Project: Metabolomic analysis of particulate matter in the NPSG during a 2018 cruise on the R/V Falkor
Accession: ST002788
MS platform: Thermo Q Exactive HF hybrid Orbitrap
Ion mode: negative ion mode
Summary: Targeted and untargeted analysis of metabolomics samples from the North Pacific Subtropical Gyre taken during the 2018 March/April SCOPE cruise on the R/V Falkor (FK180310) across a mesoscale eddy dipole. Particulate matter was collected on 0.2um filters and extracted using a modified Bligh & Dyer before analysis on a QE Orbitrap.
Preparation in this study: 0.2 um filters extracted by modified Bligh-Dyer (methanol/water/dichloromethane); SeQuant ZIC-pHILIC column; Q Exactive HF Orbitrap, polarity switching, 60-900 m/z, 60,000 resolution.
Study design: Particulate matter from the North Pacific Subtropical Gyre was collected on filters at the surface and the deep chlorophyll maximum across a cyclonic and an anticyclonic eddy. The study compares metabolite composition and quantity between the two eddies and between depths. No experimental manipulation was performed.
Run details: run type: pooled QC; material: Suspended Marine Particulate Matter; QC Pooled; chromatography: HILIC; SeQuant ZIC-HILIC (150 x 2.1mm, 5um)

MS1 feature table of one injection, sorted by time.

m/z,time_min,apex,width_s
146.071,6.80,1.3e5,7
135.944,6.82,2.6e5,223
60.974,6.82,1.4e5,19
82.040,6.85,5.0e5,6
61.027,6.85,2.9e5,15
95.024,6.85,2.3e5,10
138.066,6.85,1.9e5,9
102.055,6.85,1.2e5,16
114.935,6.87,5.7e5,55
391.198,6.87,1.2e5,30
356.885,6.87,1.0e5,14
245.139,6.88,1.2e5,14
124.998,6.88,1.2e5,10
111.044,6.88,1.1e5,37
319.140,6.88,1.0e5,10
331.140,6.88,9.3e4,6
60.870,6.90,6.1e5,5
172.957,6.90,3.0e5,101
273.098,6.90,2.1e5,16
61.027,6.91,2.6e5,19
203.056,6.91,1.3e5,15
222.915,6.93,1.3e5,7
206.937,6.93,1.2e5,19
206.075,6.93,8.7e4,7
122.060,6.93,8.3e4,6
60.870,6.94,4.4e5,10
199.061,6.94,9.5e4,11
231.124,6.94,8.3e4,8
123.901,6.96,1.9e5,48
293.176,6.96,1.1e5,14
239.923,6.97,9.6e4,8
125.899,6.97,7.9e4,9
261.098,6.99,1.5e5,27
331.176,7.00,1.2e5,13
157.015,7.00,1.0e5,17
285.134,7.00,8.6e4,8
101.034,7.02,1.4e5,59
83.049,7.02,1.3e5,11
151.025,7.03,1.1e5,19
61.002,7.05,6.3e5,5
